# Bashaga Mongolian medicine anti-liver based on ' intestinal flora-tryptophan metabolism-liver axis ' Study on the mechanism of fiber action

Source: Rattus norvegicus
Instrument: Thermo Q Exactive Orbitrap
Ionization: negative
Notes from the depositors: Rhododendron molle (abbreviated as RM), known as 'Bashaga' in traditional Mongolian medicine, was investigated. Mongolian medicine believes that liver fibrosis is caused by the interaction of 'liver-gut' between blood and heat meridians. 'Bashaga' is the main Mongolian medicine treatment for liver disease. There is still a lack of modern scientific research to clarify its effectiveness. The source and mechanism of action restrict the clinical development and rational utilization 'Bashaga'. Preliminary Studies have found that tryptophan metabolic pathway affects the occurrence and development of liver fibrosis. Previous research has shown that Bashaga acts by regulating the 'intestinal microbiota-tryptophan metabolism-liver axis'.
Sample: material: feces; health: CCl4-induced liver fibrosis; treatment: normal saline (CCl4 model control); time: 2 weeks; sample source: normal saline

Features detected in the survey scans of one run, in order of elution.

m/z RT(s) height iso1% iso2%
413.1632 342 1.6e5 43 -
381.2262 342 9.4e4 - -
529.2837 342 8.8e4 - -
386.2910 342 6.4e4 - -
147.9167 342 4.4e4 - -
363.2541 344 2.7e5 - -
643.3238 344 1.1e5 - -
207.1383 344 8.5e4 - -
513.3430 344 7.4e4 - -
509.3479 344 6.3e4 - -
383.2415 346 5.2e5 29 -
369.1732 346 3.8e5 26 -
415.1789 346 2.6e5 23 -
748.3878 346 2.2e5 - -
404.1424 346 2.0e5 38 -
361.2055 346 1.8e5 - -
432.1687 346 1.6e5 15 -
419.2917 346 1.6e5 - -
440.1186 346 1.4e5 16 -
549.2887 346 1.2e5 - -
351.2305 346 1.1e5 - -
400.2314 346 1.1e5 - -
377.2003 346 1.1e5 - -
216.0127 346 9.9e4 - -
325.1656 346 8.1e4 - -
495.1642 346 7.0e4 - -
301.1297 346 5.9e4 - -
445.2119 346 5.5e4 - -
515.1032 346 5.3e4 - -
535.3277 346 4.8e4 - -
491.2791 346 4.1e4 - -
539.3045 348 4.4e5 33 -
459.2730 348 2.6e5 - -
495.2788 348 1.8e5 26 -
166.8908 348 1.7e5 - -
315.2388 348 1.4e5 - -
315.2733 348 1.4e5 - -
458.1608 348 1.3e5 - -
293.2122 348 1.2e5 - -
401.2000 348 1.0e5 - -
551.2609 348 9.7e4 - -
277.1806 348 9.3e4 - -
191.1069 348 8.7e4 - -
537.2150 348 8.1e4 - -
476.0953 348 7.3e4 - -
568.2497 348 7.0e4 - -
513.2881 348 6.8e4 - -
281.1758 348 6.5e4 - -
478.0929 348 5.6e4 - -
357.2647 348 4.6e4 - -
505.3537 351 2.6e5 33 -
423.1877 351 1.9e5 - -
523.3095 351 1.6e5 - -
377.1579 351 1.1e5 - -
583.1976 351 9.3e4 - -
197.9096 351 8.0e4 - -
337.8767 351 5.4e4 - -
578.3121 351 5.4e4 - -
491.2101 353 2.9e5 24 -
487.1739 353 2.7e5 - -
541.3161 353 1.7e5 - -
241.1806 353 1.6e5 - -
573.2519 353 1.5e5 - -
497.3489 353 1.4e5 - -
598.1915 353 1.3e5 - -
427.2619 353 9.1e4 - -
510.3263 353 7.7e4 - -
600.1880 353 7.4e4 - -
516.1506 353 6.9e4 - -
693.4216 355 1.8e5 - -
345.2101 355 1.2e5 - -
534.1925 355 1.0e5 - -
211.1333 355 9.6e4 - -
508.3097 355 9.4e4 - -
539.2683 355 6.7e4 - -
453.2851 355 4.3e4 - -
216.8839 355 3.9e4 - -
524.1715 357 3.4e5 30 -
492.2341 357 3.0e5 - -
417.2284 357 2.2e5 29 -
468.2731 357 1.9e5 - -
509.2243 357 1.7e5 - -
551.3045 357 1.4e5 23 -
351.1843 357 6.3e4 - -
496.3356 357 5.3e4 - -
555.3305 357 5.0e4 - -
637.4312 357 4.7e4 - -
507.2776 357 4.5e4 - -
559.1981 357 3.9e4 - -
123.0075 357 3.5e4 - -
431.3164 359 2.6e5 28 -
543.3361 359 1.2e5 - -
455.3165 359 1.2e5 - -
320.8862 359 1.1e5 - -
501.3223 359 1.0e5 - -
341.2333 359 8.6e4 - -
480.2241 359 6.5e4 - -
349.8669 359 5.7e4 - -
295.1914 359 5.4e4 - -
341.8363 359 4.6e4 - -
